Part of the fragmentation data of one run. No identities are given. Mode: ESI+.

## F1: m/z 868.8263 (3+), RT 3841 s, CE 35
         m/z       I(rel)
=========================
    655.0780           17
    776.4772            6
    809.5496            7
    930.0012            7
   1108.1500           11
   1164.9888           17
   1935.3514          100
   1977.6908            6
   1984.8005           16
   1987.1848            7

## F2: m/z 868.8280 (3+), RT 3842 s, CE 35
         m/z       I(rel)
=========================
    655.2367           10
    776.7271            6
    809.6918            6
   1108.0654            6
   1164.5571           11
   1165.4424            6
   1296.7726            5
   1963.4108            5
   1967.3323           34
   1992.9003          100

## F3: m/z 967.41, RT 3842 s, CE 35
         m/z       I(rel)
=========================
    280.5252           73
    793.5546          100
    849.2067           50

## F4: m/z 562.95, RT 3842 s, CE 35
         m/z       I(rel)
=========================
    387.3067           47
    392.3813           38
    477.8561          100
    501.2944           43
    516.3510           66
    524.8391           53
    531.0913           27
    544.3365           92
    545.6517           34
    553.8544           70

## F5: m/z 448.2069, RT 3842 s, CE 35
         m/z       I(rel)
=========================
    335.1602           54
    389.0958           30
    393.3317           25
    415.9576           34
    418.3962           25
    430.2884           45
    431.3062          100
    437.3001           69
    440.3734           86
    443.0700           29

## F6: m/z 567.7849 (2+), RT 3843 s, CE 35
         m/z       I(rel)
=========================
    293.5695           14
    424.1582           11
    521.1387           15
    531.4926           15
    549.2420          100
    550.3746           40
    624.2929           12
    737.4902           11
    809.3575           11
    843.3382           19

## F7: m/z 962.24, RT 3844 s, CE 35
         m/z       I(rel)
=========================
    507.6174           14
    532.3802           45
    743.7254           21
    781.2510          100
    798.3512           39
    815.5530           39
    847.8895           28
    864.3832           22
    898.3038           25
    925.7943           12

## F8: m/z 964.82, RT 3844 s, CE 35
         m/z       I(rel)
=========================
    299.0884           88
    334.6724           49
    473.2164           28
    489.3708           51
    611.5240           86
    748.3353           51
    775.9720           88
    828.6281           34
    884.1614           43
    946.8642          100

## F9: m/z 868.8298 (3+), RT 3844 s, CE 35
         m/z       I(rel)
=========================
    654.9317           34
    776.9792           11
    809.9155           24
   1108.1331           20
   1164.5542           72
   1930.0712           10
   1981.0380           12
   1988.1915           18
   1990.8557          100
   1991.6063           39

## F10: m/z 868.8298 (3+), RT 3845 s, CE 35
         m/z       I(rel)
=========================
   1859.6511            4
   1910.5037            9
   1947.0671            6
   1958.3434            9
   1962.1405           57
   1979.8163           20
   1982.5457            5
   1985.0817           19
   1986.2596          100
   1998.0281            5

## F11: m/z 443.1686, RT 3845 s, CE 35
         m/z       I(rel)
=========================
    383.2523          100

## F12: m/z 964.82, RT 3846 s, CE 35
         m/z       I(rel)
=========================
    350.2091           17
    512.8155           31
    622.6388           50
    831.8389           35
    914.6409           74
    920.4704           11
    932.2964          100
    946.7615           90

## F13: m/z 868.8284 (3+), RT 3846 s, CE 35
         m/z       I(rel)
=========================
    655.0922           10
    776.7065           13
   1107.9648           11
   1164.4832           26
   1867.3512           36
   1934.0553            8
   1946.8676          100
   1962.8424           40
   1968.8483           73
   1979.5138           40

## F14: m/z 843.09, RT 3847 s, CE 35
         m/z       I(rel)
=========================
    505.2800           26
    651.4573           33
    676.6271           38
    738.8550           47
    758.6299           21
    782.7079           23
    798.7095           57
    819.9973           30
    825.5021           31
    831.5143          100

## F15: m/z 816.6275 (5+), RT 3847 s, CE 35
         m/z       I(rel)
=========================
    758.2342           23
    881.1054           27
    939.0226           28
   1197.1207           28
   1863.4188           28
   1870.5809           31
   1924.3698           38
   1944.7136          100
   1976.6300           66
   1980.5682           25

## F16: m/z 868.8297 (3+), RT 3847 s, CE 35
         m/z       I(rel)
=========================
    828.9384           21
   1165.4310           27
   1914.8268           42
   1927.7009           88
   1929.5355           32
   1964.1571          100
   1978.1862           98
   1979.5240           25
   1982.0729           28
   1994.9144           69

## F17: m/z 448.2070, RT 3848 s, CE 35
         m/z       I(rel)
=========================
    168.9440           18
    342.0537           46
    393.4437           80
    413.4245           21
    416.0084           23
    418.3767           88
    430.3783           79
    431.2106          100
    432.0574           48
    446.2968           32

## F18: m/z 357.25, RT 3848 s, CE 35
         m/z       I(rel)
=========================
    297.3556            6
    321.1730            4
    325.2415            8
    329.2413            4
    339.2458          100
    340.2368            4
    341.9137            4

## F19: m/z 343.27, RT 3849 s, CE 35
         m/z       I(rel)
=========================
    283.1532            4
    325.2569          100
    326.0831            3

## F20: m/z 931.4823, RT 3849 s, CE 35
         m/z       I(rel)
=========================
    410.1836           49
    444.4487           82
    590.2836           56
    625.4590           75
    741.9550          100
    803.1914           54
    805.8337           77
    823.3897           74
    834.0800           61
    894.2392           46

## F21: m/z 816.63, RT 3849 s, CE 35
         m/z       I(rel)
=========================
    255.2087           17
    299.9375           12
    637.8311           15
    640.3845           11
    707.0155           12
    717.9522           15
    718.5624           28
    733.7769           22
    780.2389          100
    798.2930           23

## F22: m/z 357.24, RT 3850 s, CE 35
         m/z       I(rel)
=========================
    203.1669            4
    290.2081            3
    321.2998           12
    325.2338            4
    329.2554            3
    339.2682          100
    340.1993            8

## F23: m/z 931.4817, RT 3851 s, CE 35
         m/z       I(rel)
=========================
    308.2344           68
    554.3049           80
    606.3677           46
    625.4387          100
    802.6268           68

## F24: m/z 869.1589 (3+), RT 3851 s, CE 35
         m/z       I(rel)
=========================
    655.2068           49
    738.8903           26
    777.0202           30
    809.8387           23
    829.0004           28
    930.1595           19
    986.5185           22
   1164.3325           53
   1165.1594           31
   1956.0051          100

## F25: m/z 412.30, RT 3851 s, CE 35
         m/z       I(rel)
=========================
    133.1180           13
    191.1434           32
    205.0952           12
    215.1257           35
    233.1214           16
    299.6985           10
    353.3773           10
    394.2717          100
    395.4709           37
    403.8520           15

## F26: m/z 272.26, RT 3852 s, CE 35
         m/z       I(rel)
=========================
    254.2320          100
    255.1568            9

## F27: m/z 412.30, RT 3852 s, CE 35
         m/z       I(rel)
=========================
    144.9156           47
    191.1348           86
    209.0967           43
    215.2371           32
    233.1032           32
    251.2409           43
    335.3679           33
    353.2504           36
    394.2191          100
    395.3540           65

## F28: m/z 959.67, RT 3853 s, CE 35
         m/z       I(rel)
=========================
    419.4553            7
    589.9927            4
    793.3892           11
    805.2876          100
    913.1566           20
    941.5481            9

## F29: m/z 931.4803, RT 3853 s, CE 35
         m/z       I(rel)
=========================
    300.1006           31
    399.8498           60
    436.4509           34
    607.7101           28
    624.4160           42
    625.5807          100
    774.0516           41
    809.8464           28
    842.6711           27
    914.5125           72

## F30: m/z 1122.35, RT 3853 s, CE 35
         m/z       I(rel)
=========================
    688.5057           52
    790.1046           49
    889.8339           63
    891.1047          100
    906.9464           55

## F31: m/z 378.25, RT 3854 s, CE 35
         m/z       I(rel)
=========================
    206.9447            8
    216.9776           18
    289.1029           24
    296.9292           10
    316.7139           13
    342.8039           37
    357.2398           11
    360.2290          100
    361.1799           83
    364.6734           14

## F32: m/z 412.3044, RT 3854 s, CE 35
         m/z       I(rel)
=========================
    120.9817           17
    135.0263           17
    145.0484           20
    149.1773           18
    191.1586           57
    215.2083           35
    226.9005           26
    381.1659           18
    394.2466          100
    403.2667           20

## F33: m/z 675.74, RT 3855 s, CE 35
         m/z       I(rel)
=========================
    391.0778           22
    466.1911           23
    590.2288           24
    601.4396           20
    621.4901           19
    639.5704           28
    643.4637           31
    644.6715           24
    656.5872           19
    657.2633          100

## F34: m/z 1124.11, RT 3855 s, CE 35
         m/z       I(rel)
=========================
    787.8277           38
    914.4596          100
    950.3333           60
   1036.4023           39
   1094.2997           35

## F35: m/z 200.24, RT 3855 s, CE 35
         m/z       I(rel)
=========================
     84.9673           49
    152.1976            8
    155.9847            6
    158.8492          100
    172.0063            8
    181.9591           27
    194.1312           19

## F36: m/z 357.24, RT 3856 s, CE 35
         m/z       I(rel)
=========================
    296.9534            4
    311.3365            4
    321.3721           10
    325.2179            3
    329.1421            3
    339.1986          100
    340.3035            5

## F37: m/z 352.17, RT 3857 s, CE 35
         m/z       I(rel)
=========================
    335.2531          100

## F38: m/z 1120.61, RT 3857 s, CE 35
         m/z       I(rel)
=========================
    810.4844           14
    829.6666           65
    830.9774           14
    970.3171           46
    981.5745           57
   1018.6990           62
   1041.5701           58
   1058.2842          100
   1072.1738           42
   1073.8147           22

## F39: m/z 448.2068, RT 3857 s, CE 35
         m/z       I(rel)
=========================
    323.2397           19
    357.4155           19
    368.3146           38
    402.3379           35
    404.2513           38
    413.1603           44
    416.1048           31
    430.2719          100
    431.2021           45
    432.1974           28

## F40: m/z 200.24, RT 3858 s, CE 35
         m/z       I(rel)
=========================
     95.9336            7
    101.9703            7
    113.0706           14
    125.9516            7
    154.1177           33
    156.0448           12
    158.9576          100
    164.9505            8
    172.0372           13
    182.1294           44

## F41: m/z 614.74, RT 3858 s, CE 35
         m/z       I(rel)
=========================
    284.8184           16
    400.2231           18
    478.2283           19
    493.3597           15
    555.3128           24
    582.2346           24
    596.3188          100
    597.2902           73
    604.7576           24
    606.8277           35

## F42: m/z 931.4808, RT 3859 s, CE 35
         m/z       I(rel)
=========================
    264.1286           24
    282.2893           20
    426.2420           25
    444.2808           33
    462.3987           39
    606.4538           73
    624.3864          100
    751.4092            7
    800.0805            8
    913.3060           65

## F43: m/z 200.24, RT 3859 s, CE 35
         m/z       I(rel)
=========================
     85.0917           31
    158.8065          100
    167.1386            9
    169.1657           10
    172.0092           37
    173.2236           11
    190.9731           13

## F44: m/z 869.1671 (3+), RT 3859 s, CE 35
         m/z       I(rel)
=========================
    655.1546          100
    738.9558           48
    776.6047           53
    809.8475           75
    850.7332           60
    929.9623           48
    986.6695           49
   1164.9753           62
   1938.6300           56
   1968.0442           73

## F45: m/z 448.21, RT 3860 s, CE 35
         m/z       I(rel)
=========================
    193.1557           46
    251.2093          100
    319.0144           75
    367.1391           62
    371.1887           46
    384.1277           68
    404.3824           51
    412.1637           62
    430.3069           99
    431.1538           64

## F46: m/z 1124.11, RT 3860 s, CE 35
         m/z       I(rel)
=========================
    499.0246           15
    587.3130           16
    630.6862           54
    849.1453           15
    961.4620          100
   1002.8655           65
   1105.8101           27
   1107.4391           63
   1109.5928           24
   1111.2719           30

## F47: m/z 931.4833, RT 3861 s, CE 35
         m/z       I(rel)
=========================
    408.2846           18
    433.9873            7
    444.3773           28
    462.3977           12
    606.3996           63
    624.4361          100
    869.5899           14
    895.5659           18
    897.4494           10
    913.4241           25

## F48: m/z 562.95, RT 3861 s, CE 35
         m/z       I(rel)
=========================
    251.2806           64
    478.6780          100
    494.1826           81
    512.5662           51
    536.3096           79
    537.1857           65
    541.5943           89
    544.1524           82
    547.3962           56
    554.2833           60

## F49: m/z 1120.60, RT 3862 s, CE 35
         m/z       I(rel)
=========================
    463.2205           92
    760.8217           40
    985.4115           51
   1025.4746           30
   1028.5145          100
   1035.9673           30
   1062.4165           65
   1102.2312           62

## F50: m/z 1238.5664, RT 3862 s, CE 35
         m/z       I(rel)
=========================
    351.3202           37
    358.7875           28
    363.8514           25
    624.6566          100
    803.7265           31
    931.6526           79
   1048.4786           45

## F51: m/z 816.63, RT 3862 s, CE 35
         m/z       I(rel)
=========================
    468.1907           18
    700.3244           16
    704.6191           25
    718.5160           18
    728.2422           24
    758.3059           14
    780.2750          100
    783.8610           31
    788.2704           23
    798.1553           21

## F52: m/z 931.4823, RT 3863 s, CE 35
         m/z       I(rel)
=========================
    282.2170           24
    300.2785           16
    444.1362           25
    462.3088           23
    590.6386           13
    591.7319           21
    606.3160           62
    624.3401          100
    709.1887           20
    913.2421           47

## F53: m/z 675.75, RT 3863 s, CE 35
         m/z       I(rel)
=========================
    388.9839           15
    545.1730           22
    563.3572           38
    589.7454           21
    607.3708           19
    623.2090           34
    633.5831           45
    640.2295           18
    643.4910           21
    657.3336          100

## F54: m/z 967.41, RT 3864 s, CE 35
         m/z       I(rel)
=========================
    348.2955           24
    646.5256          100
    658.4734           27
    725.5646           32
    843.2492           67
    876.7639           12
    895.0688           34
    949.3213           31
    950.5918           65

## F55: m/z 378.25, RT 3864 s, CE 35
         m/z       I(rel)
=========================
    144.9526           15
    289.2073           23
    318.3567           17
    337.0942           16
    342.9917           51
    347.3859           20
    351.2466           22
    360.2141          100
    361.1815           71
    369.2762           16

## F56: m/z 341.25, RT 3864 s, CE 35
         m/z       I(rel)
=========================
    247.1866            5
    304.8493            4
    309.1534            4
    323.2686          100

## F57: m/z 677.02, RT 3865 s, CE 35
         m/z       I(rel)
=========================
    494.3701           14
    566.5579           15
    584.7188           28
    589.2247           25
    617.0679           26
    641.3433           19
    644.8616           25
    645.5827           27
    658.5501           41
    659.4409          100

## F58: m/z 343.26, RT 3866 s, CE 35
         m/z       I(rel)
=========================
    272.0447            4
    299.3598            3
    307.0917            4
    311.1898            4
    325.2361          100

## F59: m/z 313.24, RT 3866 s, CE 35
         m/z       I(rel)
=========================
    182.8465            5
    185.0766            4
    203.0099            5
    213.1206            4
    269.1876            4
    271.2225            5
    277.1714           19
    295.1476          100
    298.0607            4
    304.0918            5

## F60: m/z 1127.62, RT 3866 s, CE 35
         m/z       I(rel)
=========================
    852.5692           25
    943.3728           44
   1091.9237           12
   1108.8425           42
   1109.6023           60
   1111.7755          100

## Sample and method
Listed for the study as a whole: food metagenome, blank sample
Acquired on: LTQ-FT (Thermo Fisher Scientific)
Sample: organism: food metagenome; food: Pork sausage Vienna
Study: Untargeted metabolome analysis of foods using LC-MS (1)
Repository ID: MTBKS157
